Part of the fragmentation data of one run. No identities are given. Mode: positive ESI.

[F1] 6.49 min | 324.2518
324.2486 | 100%; 188.0228 | 12%; 175.1944 | 10%; 279.1426 | 9%
259.9814 | 8%; 157.0089 | 8%; 294.1352 | 8%; 260.0169 | 7%
260.0580 | 7%; 309.0412 | 6%; 212.9202 | 5%; 314.9285 | 5%
254.9462 | 5%; 263.2301 | 5%; 281.9945 | 5%; 299.1264 | 5%
209.0495 | 5%; 226.8690 | 5%; 255.9887 | 5%; 316.9969 | 4%
212.8731 | 4%; 269.9947 | 4%; 249.0896 | 4%; 311.1823 | 4%
298.0855 | 3%

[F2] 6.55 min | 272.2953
272.2953 | 100%; 241.1434 | 26%; 143.9756 | 13%; 214.0706 | 13%
199.0383 | 12%; 206.0731 | 12%; 239.0036 | 10%; 123.0473 | 10%
270.1790 | 9%; 139.0352 | 9%; 248.0385 | 9%; 148.0372 | 8%
240.0268 | 8%; 153.1270 | 8%; 215.0344 | 7%; 227.1033 | 7%
242.1573 | 6%; 248.3045 | 6%; 234.9927 | 6%; 246.0945 | 6%
254.1067 | 4%; 248.1520 | 4%; 226.9366 | 3%

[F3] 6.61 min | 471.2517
431.2194 | 100%; 447.1800 | 95%; 311.2599 | 60%; 471.2447 | 51%
184.0705 | 46%; 130.0541 | 42%; 195.0049 | 30%; 285.8708 | 28%
449.7352 | 26%; 206.9731 | 25%; 246.9948 | 25%; 331.1301 | 25%
351.2104 | 23%; 426.9523 | 23%; 450.2873 | 23%; 355.1775 | 22%
465.2941 | 20%; 328.9560 | 19%; 333.1899 | 19%; 412.7199 | 19%
348.9958 | 19%; 405.6893 | 19%; 432.2508 | 19%; 300.9203 | 18%
370.1283 | 18%; 414.2198 | 18%; 190.9665 | 17%; 372.2263 | 17%
403.0753 | 17%; 460.2453 | 17%; 191.9620 | 17%; 210.9405 | 17%
270.9243 | 17%; 362.8928 | 17%; 426.0283 | 16%; 434.2746 | 16%

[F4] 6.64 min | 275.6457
184.0749 | 100%; 149.1364 | 55%; 240.0966 | 50%; 104.1062 | 47%
214.9398 | 42%; 206.9248 | 37%; 196.9279 | 36%; 95.0837 | 34%
97.1026 | 31%; 167.0417 | 31%; 149.0186 | 29%; 180.0164 | 27%
256.0688 | 26%; 118.9225 | 25%; 237.1921 | 25%; 228.9768 | 24%
166.0715 | 24%; 255.9987 | 24%; 270.9698 | 24%; 205.9440 | 23%
274.0193 | 23%; 133.0639 | 21%; 219.2112 | 21%; 237.2222 | 20%
200.0426 | 19%; 181.8991 | 19%; 264.1129 | 18%; 188.0540 | 17%

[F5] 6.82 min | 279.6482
240.0999 | 100%; 184.0722 | 50%; 124.9991 | 46%; 166.0643 | 36%
149.0193 | 30%; 180.9593 | 28%; 143.0107 | 23%; 219.0662 | 20%
158.0372 | 19%; 228.9792 | 18%; 262.1333 | 17%; 222.0920 | 16%
264.0656 | 16%; 169.0587 | 16%; 112.9841 | 15%; 198.8821 | 15%
257.1040 | 15%; 267.0001 | 15%; 109.1031 | 14%; 139.0284 | 13%
224.1068 | 13%; 238.1469 | 13%; 245.1041 | 12%; 167.0470 | 12%
172.9517 | 12%; 173.1281 | 12%; 204.0632 | 12%; 269.3182 | 12%
270.1485 | 12%; 86.0966 | 11%

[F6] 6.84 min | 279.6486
240.1011 | 100%; 184.0746 | 61%; 149.0239 | 56%; 162.9473 | 46%
222.1208 | 36%; 216.9800 | 33%; 139.0366 | 31%; 250.1194 | 28%
172.9481 | 28%; 242.0920 | 26%; 228.9866 | 25%; 255.0636 | 23%
177.0656 | 21%; 158.0441 | 21%; 203.9368 | 20%; 210.9028 | 20%
231.9279 | 20%; 198.9682 | 19%; 260.2490 | 18%; 271.1421 | 18%
241.0918 | 17%; 210.9689 | 16%; 177.1902 | 15%; 276.0538 | 15%
131.0832 | 15%; 229.0147 | 15%; 258.0435 | 15%

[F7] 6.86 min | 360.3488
360.3488 | 100%; 298.3148 | 28%; 299.1617 | 7%; 299.3119 | 5%
135.1243 | 4%; 300.3130 | 3%; 113.0590 | 3%; 202.1341 | 3%
243.1134 | 3%; 248.9628 | 3%; 342.3327 | 3%; 358.2621 | 3%
301.1439 | 3%; 220.2211 | 2%; 80.9467 | 2%; 165.9193 | 2%
298.2446 | 2%; 87.0430 | 2%; 95.0794 | 2%; 294.9720 | 2%
272.2464 | 2%; 157.1051 | 2%; 223.1096 | 2%; 251.0988 | 2%
342.2399 | 2%; 287.7292 | 2%; 341.2929 | 2%; 281.8813 | 2%
310.2278 | 2%; 317.0309 | 2%; 347.1925 | 2%; 239.2276 | 2%
290.2384 | 2%; 310.2804 | 2%; 262.0603 | 2%; 358.2047 | 2%

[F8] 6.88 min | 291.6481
104.1051 | 100%; 136.9281 | 85%; 198.9629 | 74%; 246.9957 | 72%
286.9540 | 68%; 258.0414 | 66%; 172.9615 | 62%; 184.0747 | 62%
242.9180 | 58%; 244.0244 | 58%; 133.9722 | 57%; 256.1339 | 55%
172.9314 | 53%; 109.0907 | 51%; 95.0869 | 49%; 188.0629 | 49%
188.1545 | 49%; 105.0678 | 45%; 216.9891 | 45%; 254.0909 | 45%
147.9946 | 43%; 185.1912 | 43%; 210.9747 | 43%; 277.1509 | 43%
154.9475 | 42%; 194.0239 | 42%; 221.1182 | 42%; 162.9479 | 40%
188.9671 | 40%; 267.9244 | 38%; 194.9564 | 36%; 253.1421 | 36%

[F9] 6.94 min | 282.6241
154.9429 | 100%; 172.9543 | 53%; 136.9302 | 52%; 190.9622 | 43%
228.9795 | 39%; 230.9942 | 39%; 235.0655 | 34%; 261.1034 | 30%
280.1441 | 29%; 105.0010 | 28%; 151.1484 | 28%; 224.0779 | 27%
265.0241 | 27%; 133.0428 | 25%; 150.0366 | 25%; 248.0081 | 25%
227.0614 | 23%; 217.0740 | 22%; 139.1393 | 22%; 192.0642 | 20%
97.1002 | 19%; 201.1467 | 19%; 209.0500 | 19%; 119.0156 | 18%
195.9649 | 18%; 192.9599 | 17%; 210.9654 | 17%; 215.1443 | 17%
246.9851 | 17%; 202.1351 | 15%

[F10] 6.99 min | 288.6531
184.0717 | 100%; 136.9308 | 61%; 118.9211 | 57%; 240.0973 | 49%
228.9776 | 35%; 190.9617 | 32%; 254.0966 | 28%; 216.9790 | 24%
246.9873 | 22%; 139.0106 | 21%; 225.0760 | 21%; 261.0998 | 21%
149.0122 | 21%; 162.9596 | 21%; 276.1211 | 20%; 287.1366 | 20%
272.0347 | 18%; 104.1078 | 17%; 166.9904 | 17%; 172.9160 | 17%
255.9725 | 17%; 215.9877 | 16%; 130.0754 | 15%; 256.0974 | 15%
213.0007 | 15%; 247.8417 | 15%; 251.1188 | 15%; 268.9948 | 15%
257.1030 | 14%

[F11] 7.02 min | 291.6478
184.0764 | 100%; 118.9206 | 24%; 158.0416 | 22%; 136.9315 | 21%
228.9765 | 18%; 95.0852 | 16%; 180.1104 | 16%; 125.0000 | 14%
250.9562 | 13%; 192.9532 | 13%; 254.9881 | 12%; 260.2314 | 12%
75.0270 | 12%; 116.0600 | 11%; 244.0197 | 11%; 287.2322 | 11%
104.1114 | 11%; 111.0782 | 11%; 255.1330 | 11%; 228.9527 | 10%
121.1005 | 10%; 97.0630 | 10%; 79.0518 | 9%; 86.0981 | 9%
234.1740 | 9%; 282.1096 | 9%

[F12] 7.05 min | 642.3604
339.2906 | 100%; 642.3605 | 62%; 340.2928 | 28%; 304.0799 | 13%
188.0939 | 12%; 624.3502 | 11%; 220.0355 | 11%; 341.3013 | 9%
558.3225 | 8%; 121.0991 | 5%; 625.3628 | 5%; 135.1155 | 4%
268.0631 | 4%; 340.2516 | 4%; 81.0717 | 4%; 559.3187 | 3%
624.2520 | 3%; 607.3384 | 3%; 89.0795 | 2%; 606.3674 | 2%
286.0787 | 2%; 250.0557 | 2%; 501.2732 | 2%; 145.0180 | 2%
313.2626 | 2%; 315.1386 | 2%; 474.2012 | 2%; 580.2139 | 2%
142.0162 | 2%; 309.9903 | 2%; 97.0928 | 2%; 225.9109 | 2%
325.2182 | 2%; 247.9493 | 2%; 286.0505 | 2%; 150.0518 | 2%

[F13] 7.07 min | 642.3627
339.2899 | 100%; 642.3617 | 64%; 340.2879 | 20%; 220.0360 | 17%
624.3461 | 14%; 304.0826 | 10%; 558.3289 | 7%; 188.0917 | 6%
286.0616 | 5%; 250.0485 | 5%; 625.3572 | 4%; 104.1075 | 4%
480.3127 | 4%; 366.1328 | 4%; 606.3379 | 4%; 268.0592 | 3%
460.2702 | 3%; 205.2070 | 3%; 265.2564 | 3%; 374.7322 | 3%
554.3038 | 3%; 619.3032 | 3%; 621.1847 | 3%; 279.0125 | 3%
606.2831 | 3%; 313.2697 | 3%; 509.2525 | 3%; 134.0587 | 3%
187.0398 | 3%; 206.1048 | 3%; 228.0105 | 2%; 491.7205 | 2%
571.5018 | 2%; 268.0153 | 2%; 151.1487 | 2%; 589.3505 | 2%

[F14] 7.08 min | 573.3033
313.2741 | 100%; 184.0744 | 39%; 570.3572 | 23%; 314.2768 | 19%
555.2903 | 12%; 155.0101 | 9%; 185.0779 | 8%; 556.3027 | 7%
570.2653 | 6%; 571.3581 | 6%; 387.2915 | 5%; 335.0829 | 5%
106.0524 | 5%; 388.2908 | 5%; 125.0017 | 5%; 317.0611 | 5%
156.0192 | 4%; 393.2426 | 4%; 88.0369 | 4%; 313.2318 | 4%
476.2159 | 4%; 518.3212 | 4%; 173.0234 | 3%; 140.0689 | 3%
261.0399 | 3%; 314.2198 | 3%; 98.9889 | 3%; 526.5134 | 3%
162.9487 | 2%; 378.1530 | 2%; 496.3239 | 2%; 86.0955 | 2%
115.0729 | 2%; 505.6152 | 2%; 217.0483 | 2%; 489.2511 | 2%

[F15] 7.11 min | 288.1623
184.0744 | 100%; 240.1018 | 59%; 277.1550 | 59%; 154.9423 | 38%
172.9547 | 35%; 268.1508 | 33%; 198.9672 | 32%; 88.0371 | 30%
86.0950 | 29%; 286.1607 | 21%; 124.9982 | 20%; 190.9676 | 20%
278.1290 | 17%; 286.3064 | 15%; 239.2413 | 15%; 162.9463 | 14%
228.9721 | 13%; 242.9763 | 13%; 240.0675 | 12%; 216.9795 | 12%
89.0371 | 11%; 186.0799 | 11%; 232.1696 | 11%; 215.0461 | 11%
123.0424 | 10%

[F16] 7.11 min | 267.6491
240.1000 | 100%; 184.0714 | 76%; 136.9335 | 45%; 162.9472 | 45%
88.0369 | 39%; 124.9999 | 35%; 154.9454 | 31%; 83.0857 | 20%
167.0458 | 19%; 221.1607 | 19%; 172.9524 | 18%; 118.9203 | 17%
198.9707 | 16%; 241.1061 | 15%; 185.0766 | 14%; 161.0533 | 13%
217.9879 | 12%; 260.0321 | 12%; 202.8961 | 12%; 131.0012 | 11%
184.9427 | 11%; 225.1031 | 11%; 242.9501 | 11%; 98.9901 | 10%
228.9869 | 10%

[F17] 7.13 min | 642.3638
642.3610 | 100%; 339.2899 | 57%; 188.0925 | 29%; 606.3386 | 22%
558.3185 | 19%; 624.3441 | 17%; 152.0693 | 15%; 559.3243 | 15%
340.2900 | 14%; 140.0725 | 13%; 294.0736 | 9%; 540.3122 | 9%
122.0586 | 8%; 206.1028 | 8%; 607.3470 | 7%; 110.0642 | 6%
170.0799 | 6%; 546.3240 | 5%; 220.0362 | 5%; 341.2961 | 5%
134.0597 | 4%; 625.3544 | 4%; 518.3190 | 4%; 467.2293 | 4%
313.2740 | 3%; 588.2702 | 3%; 496.3590 | 3%; 536.2769 | 3%
488.5371 | 3%; 330.8410 | 3%; 498.2636 | 2%; 570.2816 | 2%
580.2933 | 2%; 104.1128 | 2%; 475.7375 | 2%; 591.0272 | 2%

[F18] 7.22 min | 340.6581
340.6576 | 100%; 331.6585 | 23%; 154.9458 | 21%; 136.9314 | 20%
228.9826 | 20%; 304.1180 | 19%; 118.9198 | 18%; 239.9934 | 17%
339.1486 | 16%; 119.0837 | 15%; 237.1262 | 15%; 259.7986 | 15%
210.9660 | 15%; 320.1407 | 14%; 281.1553 | 13%; 301.1611 | 13%
254.0066 | 13%; 246.9920 | 12%; 252.9505 | 12%; 265.1165 | 12%
314.0329 | 12%; 339.1196 | 12%; 278.0093 | 11%; 299.1582 | 11%
242.9767 | 11%; 245.2338 | 11%; 282.2812 | 11%; 224.0003 | 11%
286.1371 | 11%; 321.2397 | 11%; 163.0758 | 10%; 210.9080 | 10%
229.0513 | 10%; 305.9895 | 10%

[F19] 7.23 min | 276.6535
184.0735 | 100%; 228.9796 | 64%; 221.1168 | 55%; 161.0960 | 44%
261.2206 | 34%; 131.0041 | 29%; 173.9274 | 28%; 165.0540 | 26%
221.2342 | 26%; 137.1323 | 25%; 221.0603 | 25%; 222.1255 | 25%
167.0495 | 21%; 226.9422 | 21%; 268.1500 | 21%; 118.9196 | 20%
216.9443 | 19%; 114.9476 | 18%; 131.0897 | 18%; 162.9453 | 18%
166.0663 | 18%; 221.0934 | 18%; 237.9974 | 18%; 121.1069 | 17%
130.0788 | 17%; 159.1085 | 17%; 159.9412 | 17%; 210.9727 | 17%
212.9664 | 17%; 239.1219 | 16%; 81.0657 | 16%

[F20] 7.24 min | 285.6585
184.0747 | 100%; 277.1560 | 95%; 104.1086 | 75%; 136.9303 | 60%
167.0427 | 40%; 172.9494 | 40%; 148.1121 | 33%; 228.9745 | 31%
118.9169 | 30%; 198.9668 | 29%; 273.0008 | 28%; 131.0016 | 26%
240.0968 | 24%; 267.8335 | 24%; 223.0717 | 21%; 240.9386 | 21%
276.9115 | 21%; 268.1567 | 20%; 124.9981 | 19%; 268.2686 | 19%
149.0130 | 18%; 197.0997 | 18%; 109.0965 | 18%; 271.8292 | 18%
139.0316 | 17%; 112.9941 | 17%; 188.1068 | 17%; 247.1232 | 17%
260.0728 | 17%; 192.9645 | 16%; 181.9586 | 15%

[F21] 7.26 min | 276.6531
184.0726 | 100%; 149.0177 | 41%; 221.1182 | 39%; 180.9629 | 29%
210.9672 | 23%; 112.9890 | 21%; 228.9838 | 17%; 104.1077 | 17%
161.0969 | 17%; 95.0828 | 15%; 86.0954 | 14%; 105.0678 | 14%
203.9676 | 14%; 175.1198 | 14%; 224.1083 | 14%; 118.9193 | 13%
131.0044 | 12%; 169.0426 | 12%; 209.1465 | 12%; 268.1434 | 12%
203.0990 | 11%; 198.9686 | 11%; 162.9336 | 10%; 166.0629 | 10%
222.1225 | 10%; 154.9396 | 9%; 240.1016 | 9%

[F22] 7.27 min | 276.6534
221.1185 | 100%; 216.9782 | 75%; 258.2232 | 62%; 165.0543 | 40%
193.1206 | 38%; 222.1241 | 36%; 137.0587 | 33%; 81.0648 | 31%
172.9507 | 30%; 203.1059 | 29%; 126.9160 | 27%; 154.9418 | 27%
239.2337 | 27%; 104.0948 | 26%; 136.9344 | 26%; 131.0020 | 24%
112.9929 | 23%; 167.0429 | 22%; 184.0622 | 22%; 149.0144 | 21%
155.9786 | 21%; 166.0481 | 21%; 93.0735 | 20%; 253.9804 | 20%
122.0624 | 19%; 131.0815 | 18%; 195.1369 | 17%; 192.9600 | 17%

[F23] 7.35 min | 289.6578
240.0995 | 100%; 262.1460 | 74%; 277.1564 | 47%; 125.0023 | 44%
104.1046 | 35%; 153.0024 | 32%; 240.0558 | 31%; 164.1078 | 29%
272.1937 | 28%; 261.0890 | 27%; 256.9856 | 24%; 286.1802 | 24%
139.0233 | 24%; 211.9806 | 24%; 268.1197 | 24%; 134.0978 | 23%
240.0021 | 23%; 109.0969 | 22%; 234.1141 | 22%; 276.8394 | 22%
237.9030 | 21%; 263.1396 | 21%; 273.1473 | 21%; 146.9790 | 20%
237.1259 | 20%; 95.0881 | 19%; 140.9973 | 19%; 201.9279 | 19%
256.0077 | 19%; 186.0769 | 18%

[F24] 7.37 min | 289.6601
240.0977 | 100%; 270.9649 | 35%; 196.9288 | 34%; 162.9505 | 31%
266.2568 | 29%; 277.1492 | 27%; 214.9406 | 24%; 276.7906 | 23%
240.0455 | 23%; 227.1432 | 22%; 241.1048 | 22%; 139.0337 | 21%
242.1134 | 21%; 135.1158 | 20%; 178.0371 | 20%; 106.0513 | 20%
142.9883 | 20%; 165.9887 | 20%; 257.1440 | 20%; 165.8552 | 19%
189.9271 | 19%; 260.0765 | 19%; 164.0983 | 18%; 244.0366 | 17%
155.0373 | 16%; 166.0310 | 16%; 181.0290 | 16%; 188.9258 | 16%
205.0707 | 16%; 243.0669 | 16%; 199.9751 | 16%; 243.0349 | 16%

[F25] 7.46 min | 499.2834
184.0730 | 100%; 496.3404 | 94%; 459.2504 | 53%; 497.3427 | 33%
475.2173 | 31%; 104.1082 | 18%; 339.2959 | 13%; 496.2650 | 9%
125.0015 | 9%; 120.9649 | 8%; 460.2571 | 8%; 185.0753 | 7%
195.0016 | 7%; 478.3273 | 7%; 228.9800 | 7%; 313.2777 | 7%
468.7602 | 6%; 476.2167 | 6%; 441.2361 | 5%; 136.9318 | 5%
493.2274 | 5%; 451.2203 | 4%; 186.0736 | 4%; 270.9314 | 4%
190.9611 | 4%; 469.2490 | 4%; 154.9450 | 3%; 192.9598 | 3%
221.2275 | 3%; 438.3025 | 3%; 478.2696 | 3%; 477.7650 | 3%
459.1644 | 3%; 460.3482 | 3%; 326.2628 | 3%; 497.2320 | 3%

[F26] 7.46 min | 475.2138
339.2885 | 100%; 308.2975 | 24%; 475.2179 | 15%; 462.3046 | 8%
210.9675 | 7%; 228.9831 | 7%; 205.1904 | 6%; 109.0993 | 5%
339.2193 | 5%; 190.9675 | 5%; 154.9398 | 4%; 277.1793 | 4%
293.0535 | 4%; 314.6646 | 4%; 132.1064 | 3%; 155.0095 | 3%
419.2531 | 3%; 424.7272 | 3%; 123.1177 | 3%; 125.0957 | 3%
433.7515 | 3%; 135.1189 | 3%; 163.1476 | 3%; 235.1577 | 3%
308.9417 | 3%; 468.2763 | 3%; 472.3494 | 3%; 266.2889 | 3%
351.1410 | 3%; 378.1385 | 3%; 202.1775 | 3%; 405.1696 | 3%
104.1047 | 2%; 251.0455 | 2%; 192.9535 | 2%; 300.1435 | 2%

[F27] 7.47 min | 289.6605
240.0989 | 100%; 184.0741 | 24%; 256.0013 | 24%; 109.1033 | 22%
214.9411 | 18%; 198.0932 | 17%; 83.0838 | 17%; 181.0526 | 17%
268.9474 | 15%; 274.0177 | 13%; 244.9464 | 12%; 135.1150 | 12%
197.0435 | 11%; 165.0206 | 11%; 216.9821 | 11%; 223.0936 | 11%
196.0637 | 10%; 271.9845 | 10%; 268.1263 | 10%; 265.2291 | 10%
244.1378 | 9%; 252.9541 | 9%; 257.0189 | 9%; 98.1026 | 9%
166.0250 | 9%; 196.9330 | 9%; 207.9262 | 9%; 232.0766 | 9%

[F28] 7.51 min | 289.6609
240.0993 | 100%; 184.0724 | 65%; 256.0015 | 57%; 281.1604 | 32%
86.0969 | 26%; 121.0998 | 26%; 250.1823 | 23%; 240.0264 | 23%
109.1006 | 21%; 252.9577 | 21%; 104.1112 | 18%; 270.9680 | 16%
237.9983 | 13%; 135.1182 | 12%; 214.9406 | 12%; 198.9640 | 12%
157.0269 | 11%; 212.2472 | 11%; 224.1087 | 11%; 166.0291 | 10%
238.9915 | 10%; 281.1367 | 10%; 283.0153 | 10%; 79.0557 | 10%
133.0986 | 10%; 191.0071 | 9%; 247.2560 | 9%; 272.1565 | 9%

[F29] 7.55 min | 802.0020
802.0002 | 100%; 184.0741 | 70%; 104.1076 | 67%; 544.3441 | 63%
522.3575 | 49%; 541.8285 | 42%; 485.2646 | 40%; 125.0005 | 23%
523.3559 | 23%; 512.2930 | 21%; 541.3720 | 20%; 617.1241 | 19%
545.3463 | 19%; 541.3267 | 18%; 723.4117 | 18%; 483.1517 | 17%
339.2956 | 16%; 583.3610 | 16%; 480.5536 | 16%; 781.7981 | 16%
206.0421 | 15%; 656.3050 | 15%; 180.9701 | 14%; 574.1989 | 14%
421.2324 | 14%; 577.0806 | 14%; 254.2431 | 13%; 269.9250 | 13%
520.3318 | 13%; 579.3108 | 13%; 576.6837 | 12%; 800.4539 | 12%
226.0867 | 12%; 264.2691 | 12%; 479.1032 | 12%; 581.1866 | 12%

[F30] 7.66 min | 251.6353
154.9456 | 100%; 172.9482 | 51%; 136.9320 | 40%; 138.0556 | 38%
116.9833 | 37%; 194.9573 | 33%; 118.9129 | 32%; 101.0205 | 31%
191.0567 | 31%; 238.9903 | 31%; 238.9509 | 30%; 117.0715 | 28%
222.9279 | 25%; 228.9501 | 23%; 235.2132 | 22%; 222.1049 | 21%
190.9572 | 20%; 208.9759 | 19%

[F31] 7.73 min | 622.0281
622.0302 | 100%; 619.3336 | 13%; 393.9639 | 7%; 269.9349 | 6%
204.9751 | 6%; 524.9991 | 6%; 563.6816 | 5%; 587.1707 | 5%
336.9560 | 5%; 321.2391 | 5%; 392.0368 | 5%; 586.5013 | 4%
244.9319 | 4%; 271.9091 | 4%; 140.0682 | 4%; 477.9825 | 4%
192.9323 | 4%; 305.1440 | 4%; 513.2676 | 4%; 540.0021 | 4%
603.3660 | 4%; 228.9172 | 4%; 266.8896 | 4%; 301.1375 | 4%
315.1729 | 4%; 411.9777 | 4%; 473.9940 | 4%; 569.6384 | 4%
313.2731 | 4%; 224.9597 | 3%; 288.9348 | 3%; 373.2151 | 3%
419.2303 | 3%; 285.9567 | 3%; 344.9602 | 3%; 80.0556 | 3%

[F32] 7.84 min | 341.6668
341.6682 | 100%; 301.1445 | 37%; 210.9644 | 33%; 306.0059 | 31%
258.0079 | 31%; 188.0933 | 30%; 292.1526 | 29%; 85.1013 | 28%
229.2231 | 27%; 215.9923 | 26%; 196.9644 | 25%; 95.0864 | 25%
280.1385 | 24%; 265.2531 | 22%; 249.9071 | 21%; 140.9300 | 20%
152.1162 | 20%; 228.9700 | 20%; 153.0943 | 20%; 170.0392 | 19%
123.1152 | 18%; 285.2897 | 18%; 296.0262 | 18%; 143.0187 | 17%
154.9426 | 17%; 155.0069 | 17%; 163.0753 | 17%; 247.9854 | 17%
85.0282 | 16%; 99.0441 | 16%; 193.2006 | 16%; 241.1028 | 16%
324.9995 | 16%; 192.8847 | 15%; 249.9604 | 15%; 272.0222 | 15%

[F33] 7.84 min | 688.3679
166.0504 | 100%; 341.3067 | 79%; 232.0819 | 72%; 604.3273 | 55%
214.0705 | 52%; 670.3674 | 48%; 196.0577 | 40%; 184.0721 | 26%
671.3574 | 26%; 652.3521 | 22%; 653.3559 | 21%; 342.3145 | 18%
419.1701 | 18%; 634.3266 | 18%; 635.3458 | 17%; 197.0666 | 16%
605.3256 | 15%; 652.2264 | 12%; 420.1884 | 12%; 106.0648 | 10%
150.0560 | 10%; 686.3992 | 10%; 186.0790 | 9%; 537.7524 | 9%
176.0017 | 9%; 264.0260 | 9%; 184.1055 | 9%; 232.0549 | 9%
628.4011 | 8%; 124.0800 | 8%; 153.0752 | 8%; 503.6910 | 8%
299.2153 | 8%; 324.6629 | 8%; 583.4774 | 8%; 152.0706 | 8%

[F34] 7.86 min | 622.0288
622.0320 | 100%; 341.3031 | 12%; 349.2369 | 10%; 620.3842 | 7%
184.0766 | 7%; 619.3617 | 7%; 602.4833 | 7%; 352.2943 | 6%
605.2179 | 6%; 302.1543 | 6%; 584.3207 | 6%; 353.2829 | 6%
602.0151 | 6%; 487.7178 | 5%; 536.7645 | 5%; 360.3280 | 5%
481.9180 | 5%; 112.8824 | 5%; 289.9492 | 5%; 228.9227 | 5%
619.3198 | 5%; 336.9514 | 5%; 374.9632 | 5%; 530.6964 | 5%
245.9116 | 5%; 534.4642 | 5%; 353.2379 | 4%; 540.0142 | 4%
558.0167 | 4%; 225.9326 | 4%; 397.9199 | 4%; 212.9164 | 4%
283.0148 | 4%; 473.2827 | 4%; 584.1780 | 4%; 201.9591 | 4%

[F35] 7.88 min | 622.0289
622.0315 | 100%; 184.0745 | 10%; 349.1892 | 9%; 620.3593 | 8%
393.9641 | 5%; 350.0742 | 5%; 341.3000 | 4%; 475.9898 | 4%
620.3036 | 4%; 557.9999 | 4%; 309.9503 | 4%; 565.8955 | 4%
354.9489 | 4%; 398.1588 | 4%; 615.5202 | 4%; 246.9187 | 4%
551.0058 | 4%; 221.1326 | 3%; 549.2231 | 3%; 386.0490 | 3%
584.8006 | 3%; 124.0137 | 3%; 197.1402 | 3%; 604.4508 | 3%
202.9786 | 3%; 269.9438 | 3%; 373.9638 | 3%; 135.9905 | 3%
349.2426 | 3%; 432.1801 | 3%; 477.9962 | 3%; 537.3438 | 3%
288.9888 | 3%; 292.1292 | 3%; 371.1307 | 3%; 461.7246 | 3%

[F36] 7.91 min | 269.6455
254.2480 | 100%; 212.1434 | 96%; 244.2616 | 89%; 213.1703 | 31%
138.9651 | 28%; 164.9293 | 28%; 135.1199 | 27%; 181.0690 | 26%
228.1095 | 25%; 154.9398 | 20%; 194.9760 | 20%; 228.2186 | 20%
247.0186 | 19%; 214.1568 | 16%; 195.0129 | 13%; 256.9943 | 12%

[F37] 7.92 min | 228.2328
228.2332 | 100%; 204.9673 | 18%; 188.1221 | 8%; 123.0427 | 7%
146.9628 | 6%; 224.0708 | 5%; 225.0389 | 5%; 215.0666 | 5%
224.0406 | 5%; 158.9643 | 4%; 187.9840 | 4%; 204.9986 | 4%

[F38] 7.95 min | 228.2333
228.2354 | 100%; 181.9765 | 10%; 181.9528 | 9%; 88.0815 | 9%
200.0809 | 8%; 184.9578 | 7%; 96.0910 | 7%; 97.1008 | 7%
185.1329 | 6%; 206.9776 | 6%; 186.9519 | 4%

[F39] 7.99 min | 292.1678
240.1029 | 100%; 217.1539 | 63%; 177.8777 | 61%; 133.0847 | 48%
233.0858 | 39%; 264.0646 | 37%; 231.0525 | 33%; 259.0203 | 30%
260.0786 | 30%

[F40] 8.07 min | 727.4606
727.4618 | 100%; 184.0728 | 11%; 724.5186 | 4%; 725.5630 | 3%
641.3511 | 2%; 666.4859 | 2%; 134.0896 | 2%; 723.5245 | 1%
482.3275 | 1%; 724.9995 | 1%; 542.4979 | 1%; 364.2573 | 1%
230.1155 | 1%; 642.3469 | 1%; 725.3748 | 1%; 543.4893 | 1%
124.9991 | 1%; 341.3046 | 1%; 655.3637 | 1%; 520.3321 | 1%
580.3651 | 1%; 706.5021 | 1%; 473.5638 | 1%; 361.2831 | 1%
363.2776 | 1%; 725.6241 | 1%; 635.3711 | 1%; 667.5295 | 1%
178.1288 | 1%; 539.3692 | 1%; 706.3310 | 1%; 133.0863 | 1%
538.2742 | 1%; 709.3358 | 1%; 257.1387 | 1%; 419.9665 | 1%

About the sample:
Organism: Mus musculus
MS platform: Bruker impact HD (Q-TOF)
Study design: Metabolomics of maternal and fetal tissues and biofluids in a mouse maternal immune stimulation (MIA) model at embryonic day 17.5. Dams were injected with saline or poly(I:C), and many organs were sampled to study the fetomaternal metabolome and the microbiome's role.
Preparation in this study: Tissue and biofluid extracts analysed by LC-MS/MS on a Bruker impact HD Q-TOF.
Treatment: poly(I:C) (maternal immune stimulation)
Time: embryonic day 17.5
Material: fetal intestine
Title: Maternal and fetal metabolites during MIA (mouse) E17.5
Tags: Microbiome, pregnancy, fetomaternal
